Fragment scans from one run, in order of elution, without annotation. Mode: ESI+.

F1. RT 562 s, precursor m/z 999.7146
high (33-100%):
823.535, 911.622, 912.627, 999.716
mid (8-33%):
317.211, 335.215, 415.242, 433.253, 445.253, 505.273, 517.350, 559.357, 599.384, 605.362, 615.385, 627.381, 629.392, 739.475, 757.487, 824.534, 893.615, 913.631

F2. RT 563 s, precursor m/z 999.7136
high (33-100%):
629.366, 669.397, 781.487, 782.489, 823.535, 911.622, 912.628, 999.713
mid (8-33%):
335.221, 405.220, 557.346, 597.384, 630.374, 717.463, 739.479, 757.489, 763.472, 783.502, 824.547, 869.578, 893.616, 913.633

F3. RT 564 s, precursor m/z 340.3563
high (33-100%):
340.356
mid (8-33%):
322.346
low (0-8%):
95.096, 97.108, 98.103, 111.121, 154.160, 183.202, 210.225, 280.299, 284.292, 296.324, 320.334, 321.323, 323.344, 338.331

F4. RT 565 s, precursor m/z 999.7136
high (33-100%):
445.257, 557.345, 605.362, 629.369, 669.398, 717.457, 739.475, 757.488, 781.489, 783.499, 851.568, 871.586, 911.624, 912.629, 999.711
mid (8-33%):
335.219, 405.222, 617.367, 630.373, 685.457, 699.450, 893.619

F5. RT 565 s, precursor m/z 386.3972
high (33-100%):
282.315, 284.331, 300.327
mid (8-33%):
283.316, 285.337, 301.329, 368.388
low (0-8%):
324.357, 338.377, 369.391, 386.400

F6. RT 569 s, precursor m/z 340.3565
high (33-100%):
340.356
mid (8-33%):
322.345
low (0-8%):
95.095, 97.109, 112.117, 126.132, 140.144, 183.193, 240.268, 242.249, 266.282, 270.276, 323.350

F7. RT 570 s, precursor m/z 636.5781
high (33-100%):
177.115, 283.173, 634.695
mid (8-33%):
109.104, 133.089, 159.119, 178.117, 195.127, 239.154, 277.219, 284.180, 284.194, 310.310, 327.331, 578.508, 634.537
low (0-8%):
171.111, 187.145, 296.307, 357.387, 384.431, 507.368

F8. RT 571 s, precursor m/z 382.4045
high (33-100%):
382.402
mid (8-33%):
340.355, 340.391
low (0-8%):
109.108, 110.057, 133.096, 139.112, 155.090, 255.305, 256.265, 282.317, 283.320, 296.336, 339.384, 341.363, 380.395, 380.417

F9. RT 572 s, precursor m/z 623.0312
high (33-100%):
477.990, 540.007, 558.018, 623.033
mid (8-33%):
289.942, 331.951, 351.962, 393.968, 413.975, 415.972, 455.985, 475.992, 491.372, 541.009, 620.706
low (0-8%):
287.949, 290.924, 291.940, 329.956, 353.954, 478.982, 492.368

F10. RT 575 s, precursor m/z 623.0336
high (33-100%):
477.987, 540.007, 558.016, 623.032
mid (8-33%):
393.970, 413.973, 415.972, 455.990, 457.988, 475.997, 541.008, 620.707, 621.501
low (0-8%):
274.928, 289.945, 292.924, 311.952, 331.954, 351.960, 373.967, 395.965, 559.015

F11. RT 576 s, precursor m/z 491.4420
high (33-100%):
489.428, 491.442

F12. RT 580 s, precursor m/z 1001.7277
high (33-100%):
589.328, 629.374, 687.485, 741.459, 742.454, 783.502, 784.503, 853.588, 871.591, 872.594, 873.591, 913.642, 914.655, 1001.732
mid (8-33%):
557.343, 559.360, 719.478, 720.470, 723.445, 759.505, 766.496, 771.504

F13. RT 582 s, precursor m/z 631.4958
high (33-100%):
474.312, 530.375
mid (8-33%):
418.249, 475.317, 531.380, 586.439, 587.441
low (0-8%):
362.187, 419.251, 476.318, 532.387

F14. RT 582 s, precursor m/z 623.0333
high (33-100%):
393.973, 477.989, 540.006, 558.014, 620.703, 623.034
mid (8-33%):
331.954, 351.960, 413.974, 415.971, 455.991, 475.992, 541.012
low (0-8%):
289.943, 290.929, 300.289, 311.946, 349.959, 352.942, 354.937, 395.970, 457.987

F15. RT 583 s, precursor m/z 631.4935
high (33-100%):
474.314, 530.374
mid (8-33%):
418.250, 475.314, 531.382, 586.442, 587.436
low (0-8%):
362.187, 419.255

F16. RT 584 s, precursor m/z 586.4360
high (33-100%):
418.247, 474.316, 475.321, 530.372
mid (8-33%):
97.107, 247.133, 282.279, 296.323, 306.127, 342.212, 362.185, 531.386, 558.027, 583.487, 584.505, 586.438
low (0-8%):
147.127, 189.159, 228.999, 282.157, 309.951, 449.235

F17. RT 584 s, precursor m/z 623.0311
high (33-100%):
477.988, 540.006, 620.705, 623.033
mid (8-33%):
331.950, 353.955, 393.971, 413.972, 415.970, 455.986, 457.983, 475.992, 541.008, 558.016
low (0-8%):
125.995, 206.970, 269.938, 289.940, 329.952, 368.386, 391.978, 476.989

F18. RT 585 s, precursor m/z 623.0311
high (33-100%):
477.990, 540.004, 620.706, 623.032
mid (8-33%):
331.952, 393.970, 413.978, 415.975, 455.987, 475.997, 558.016
low (0-8%):
247.933, 282.282, 287.945, 289.939, 351.954, 352.943, 354.933, 395.964, 414.958, 478.992, 541.009

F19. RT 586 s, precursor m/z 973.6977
high (33-100%):
725.497, 885.606, 886.606, 973.698
mid (8-33%):
335.220, 587.393, 629.469, 661.473, 662.457, 713.507, 714.496, 726.509, 739.511, 741.487, 811.597, 813.590, 814.576, 827.604, 828.604, 851.592, 887.609, 939.694

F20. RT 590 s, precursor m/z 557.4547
high (33-100%):
557.452
mid (8-33%):
341.275
low (0-8%):
135.130, 142.159, 149.062, 246.196, 254.275, 290.109, 297.333, 298.338, 315.347, 341.239, 342.272, 354.363, 357.200, 515.340, 539.761, 553.605, 554.481, 554.601, 555.476, 555.557

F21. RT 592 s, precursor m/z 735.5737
high (33-100%):
735.576
mid (8-33%):
456.360, 474.380, 498.374
low (0-8%):
145.090, 150.057, 181.164, 211.139, 236.153, 282.139, 308.156, 419.243, 465.461, 478.391, 534.450, 550.439, 732.552, 733.611

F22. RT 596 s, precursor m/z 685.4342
high (33-100%):
685.432
mid (8-33%):
307.261, 629.368
low (0-8%):
124.120, 145.096, 173.101, 187.102, 193.117, 211.166, 232.142, 243.179, 263.124, 282.322, 308.267, 341.158, 361.258, 381.398, 573.306, 630.372, 669.438, 683.494

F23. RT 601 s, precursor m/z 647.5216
high (33-100%):
647.520
low (0-8%):
198.112, 224.175, 239.147, 274.148, 305.279, 361.297, 364.201, 479.332, 515.356, 544.362, 592.389, 644.556, 645.466

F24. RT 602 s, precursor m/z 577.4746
high (33-100%):
577.480
mid (8-33%):
300.327
low (0-8%):
254.288, 267.274, 270.309, 271.316, 279.227, 284.328, 295.301, 296.327, 323.200, 323.332, 326.364, 338.374, 340.389, 409.288, 539.404, 558.282, 559.506, 560.511, 575.411, 575.614

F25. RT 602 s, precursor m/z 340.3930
high (33-100%):
340.391
low (0-8%):
95.086, 100.081, 110.104, 164.050, 237.104, 282.307, 310.237, 324.317, 338.381

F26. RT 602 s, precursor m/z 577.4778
high (33-100%):
577.482
mid (8-33%):
300.329
low (0-8%):
102.134, 107.074, 123.125, 231.178, 239.237, 267.275, 268.271, 268.297, 270.313, 295.298, 296.329, 310.312, 324.358, 352.386, 389.233, 409.287, 493.545, 574.355, 574.615, 575.470

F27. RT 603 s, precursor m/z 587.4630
high (33-100%):
331.224, 587.462
mid (8-33%):
332.232
low (0-8%):
99.086, 177.131, 209.118, 276.199, 282.276, 284.333, 333.225, 458.401, 585.414, 585.515, 585.616

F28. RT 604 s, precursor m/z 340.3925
high (33-100%):
340.392
low (0-8%):
107.091, 110.099, 205.201, 207.019, 207.207, 208.018, 208.044, 300.150, 338.371

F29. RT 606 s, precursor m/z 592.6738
high (33-100%):
592.673
low (0-8%):
284.332, 340.388, 341.399, 356.388, 590.654

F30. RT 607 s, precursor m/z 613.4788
high (33-100%):
331.224, 613.480
mid (8-33%):
332.226
low (0-8%):
102.138, 105.073, 137.099, 207.098, 285.002, 298.321, 609.672, 610.653, 611.527, 611.619

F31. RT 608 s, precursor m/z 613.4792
high (33-100%):
331.222, 613.476
mid (8-33%):
332.222, 610.508, 610.671, 611.514
low (0-8%):
109.107, 125.103, 188.035, 299.305, 305.241, 343.158, 353.407, 357.063, 609.513, 611.557

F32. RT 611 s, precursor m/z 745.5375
high (33-100%):
433.306, 657.448
mid (8-33%):
335.217, 434.310, 492.317, 505.328, 658.453, 745.532
low (0-8%):
247.129, 317.211, 435.313, 727.525

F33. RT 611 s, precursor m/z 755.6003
high (33-100%):
755.600
low (0-8%):
95.042, 95.094, 121.107, 147.110, 163.980, 166.107, 178.109, 211.148, 236.153, 251.097, 285.270, 289.217, 305.192, 311.290, 456.369, 474.374, 475.377, 496.359, 734.602, 735.590, 753.585

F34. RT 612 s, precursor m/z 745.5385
high (33-100%):
433.306, 434.309
mid (8-33%):
335.219, 492.320, 505.323, 506.337, 615.444, 616.447, 617.444, 657.447
low (0-8%):
317.206, 435.317, 493.318, 510.337, 519.339, 524.335, 576.414, 658.449, 743.604, 745.537

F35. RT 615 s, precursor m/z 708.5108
high (33-100%):
495.263, 551.327, 552.329, 607.389, 608.393, 663.451
mid (8-33%):
439.202, 496.268, 664.454
low (0-8%):
440.212, 497.267, 553.335, 609.393, 665.455

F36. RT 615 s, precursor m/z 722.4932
high (33-100%):
495.263, 551.327, 607.391, 685.434
mid (8-33%):
439.205, 496.267, 552.329, 608.393, 663.452, 664.461

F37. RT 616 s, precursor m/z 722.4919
high (33-100%):
495.265, 551.326, 607.391, 685.433
mid (8-33%):
439.203, 496.267, 552.330, 608.391, 663.451
low (0-8%):
440.202, 553.335, 609.397, 664.456, 686.444

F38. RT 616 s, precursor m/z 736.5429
high (33-100%):
142.128, 149.139, 236.165, 283.252, 474.384, 495.264, 551.322, 552.326, 607.380, 608.393, 648.417

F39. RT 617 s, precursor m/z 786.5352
high (33-100%):
124.090
mid (8-33%):
123.097, 125.089, 184.074, 495.262, 551.325, 607.384
low (0-8%):
552.331, 608.392, 663.448, 664.472

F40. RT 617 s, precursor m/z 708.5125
high (33-100%):
495.266, 551.327, 607.392, 663.453
mid (8-33%):
439.203, 496.269, 552.332, 608.395, 664.458
low (0-8%):
440.206, 497.273, 553.335, 609.395, 665.462

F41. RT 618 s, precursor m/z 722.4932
high (33-100%):
685.437
mid (8-33%):
495.267, 551.327, 552.330, 607.391, 608.392, 663.452
low (0-8%):
439.200, 496.271, 686.436

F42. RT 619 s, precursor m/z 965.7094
high (33-100%):
749.498, 750.504, 837.591, 838.598, 877.619, 878.618
mid (8-33%):
207.099, 317.206, 335.220, 485.357, 525.355, 539.327, 613.418, 653.470, 667.439, 669.469, 685.459, 697.471, 723.488, 725.502, 819.573, 820.589

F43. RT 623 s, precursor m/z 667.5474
high (33-100%):
667.547
low (0-8%):
284.260, 300.324, 311.301, 361.391, 383.135, 384.145, 411.303, 412.416, 439.206, 495.255, 496.268, 497.244, 497.287, 551.332, 552.335, 553.336, 556.017, 608.385, 664.724, 665.533, 665.730

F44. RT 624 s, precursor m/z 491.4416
high (33-100%):
491.444
mid (8-33%):
284.327, 318.788, 354.807, 489.333
low (0-8%):
298.333, 408.786, 472.328, 489.288

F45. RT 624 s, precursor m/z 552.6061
high (33-100%):
296.328, 550.626, 552.605
mid (8-33%):
267.266, 297.334, 300.320, 534.595
low (0-8%):
268.296, 272.289, 282.318, 284.327, 298.340, 338.375, 535.598

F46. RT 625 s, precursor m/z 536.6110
high (33-100%):
536.611
mid (8-33%):
282.279
low (0-8%):
281.294, 283.282, 284.330, 285.332, 299.306, 300.324, 534.596

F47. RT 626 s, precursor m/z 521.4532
high (33-100%):
521.453
mid (8-33%):
296.331
low (0-8%):
124.092, 171.101, 175.001, 212.242, 240.269, 249.066, 268.310, 270.324, 272.290, 276.134, 284.325, 285.329, 297.334, 300.332, 328.349, 339.333, 357.393, 363.171, 506.555, 519.270

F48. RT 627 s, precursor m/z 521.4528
high (33-100%):
521.453
low (0-8%):
123.121, 170.048, 203.104, 212.236, 267.178, 268.291, 269.297, 270.306, 271.322, 282.328, 284.316, 296.322, 328.355, 338.376, 340.401, 357.395, 504.579, 519.284

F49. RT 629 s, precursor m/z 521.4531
high (33-100%):
268.296, 296.326, 521.449
mid (8-33%):
271.319, 310.354, 328.359
low (0-8%):
115.976, 133.108, 135.082, 249.062, 270.312, 283.315, 284.324, 284.350, 300.327, 335.186, 368.392, 392.362, 481.302, 506.569

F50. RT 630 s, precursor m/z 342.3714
high (33-100%):
254.284, 340.393
mid (8-33%):
240.266, 255.286, 272.291, 273.296, 282.319, 310.351, 342.376
low (0-8%):
111.119, 114.129, 146.159, 226.262, 286.118, 311.353, 340.352

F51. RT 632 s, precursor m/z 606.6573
high (33-100%):
606.655
mid (8-33%):
267.265
low (0-8%):
109.105, 245.220, 282.272, 284.294, 296.327, 298.347, 300.325, 308.339, 323.199, 323.334, 324.339, 338.375, 340.388, 352.390, 587.379, 590.620, 590.659, 603.550, 604.392, 604.638

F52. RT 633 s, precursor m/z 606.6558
high (33-100%):
606.653
low (0-8%):
267.274, 270.318, 284.263, 284.331, 286.258, 296.330, 323.328, 324.337, 328.354, 337.261, 340.388, 352.394, 353.358, 354.409, 356.389, 366.258, 461.354, 462.373, 590.659, 603.636, 604.648

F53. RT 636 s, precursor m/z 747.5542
high (33-100%):
433.309, 492.317, 617.418
mid (8-33%):
145.073, 199.108, 367.186, 434.312, 449.311, 505.325, 524.309, 525.317, 576.409, 618.425, 731.569, 747.548
low (0-8%):
186.103, 301.171, 319.235, 332.194, 335.225, 435.309, 600.409

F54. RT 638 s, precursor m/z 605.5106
high (33-100%):
605.511
low (0-8%):
267.267, 270.317, 283.262, 284.266, 284.293, 323.332, 352.389

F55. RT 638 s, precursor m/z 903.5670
high (33-100%):
492.252, 519.239, 520.246, 521.250, 606.284, 607.287, 903.566
mid (8-33%):
460.222, 461.235, 493.247, 505.223, 515.240, 547.271, 548.275, 549.280, 575.268, 593.271, 608.292, 635.289, 885.557, 886.565, 887.565

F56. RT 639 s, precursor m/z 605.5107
high (33-100%):
605.511
low (0-8%):
284.312, 296.332, 323.332, 352.388, 437.320, 603.416

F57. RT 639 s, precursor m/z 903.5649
high (33-100%):
520.245, 606.283, 607.286, 903.564
mid (8-33%):
460.225, 461.228, 492.250, 505.224, 519.236, 521.252, 522.252, 548.276, 575.263, 593.278, 635.284, 885.557, 886.560, 887.569
low (0-8%):
493.256, 515.244, 547.266, 608.293

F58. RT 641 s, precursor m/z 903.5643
high (33-100%):
520.246, 606.284, 903.561
mid (8-33%):
460.218, 492.253, 493.250, 505.224, 519.240, 521.249, 547.264, 548.274, 575.270, 593.277, 607.285, 608.277, 635.282, 885.560, 886.570, 887.547
low (0-8%):
515.239, 576.272, 637.281

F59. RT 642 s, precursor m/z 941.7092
high (33-100%):
765.530, 853.622, 854.627
mid (8-33%):
317.203, 335.215, 377.258, 541.387, 549.369, 611.462, 671.472, 683.492, 684.492, 685.473, 701.498, 724.535, 740.589, 741.536, 766.540, 835.624, 836.610, 924.698, 941.705

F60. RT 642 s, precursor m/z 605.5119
high (33-100%):
605.512
low (0-8%):
298.332, 565.985, 603.401

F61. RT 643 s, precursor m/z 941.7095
high (33-100%):
335.217, 461.360, 629.476, 701.500, 724.521, 741.528, 765.532, 812.608, 835.616, 836.609, 853.610, 854.628, 941.706
mid (8-33%):
181.052, 240.063, 377.271, 683.493, 713.494, 725.522, 740.589, 811.604, 923.684

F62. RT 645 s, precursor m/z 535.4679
high (33-100%):
535.468
low (0-8%):
282.281, 284.330, 300.328, 367.277

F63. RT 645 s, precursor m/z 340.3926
high (33-100%):
340.392
mid (8-33%):
282.318
low (0-8%):
180.156

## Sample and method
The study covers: Trachymyrmex septentrionalis, Trichoderma sp. JKS1884
Mass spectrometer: maXis
Sample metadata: time: day 4; treatment: Trichoderma sp. JKS1884; material: fungus garden; extract: dichloromethane:methanol 2:1
Dataset: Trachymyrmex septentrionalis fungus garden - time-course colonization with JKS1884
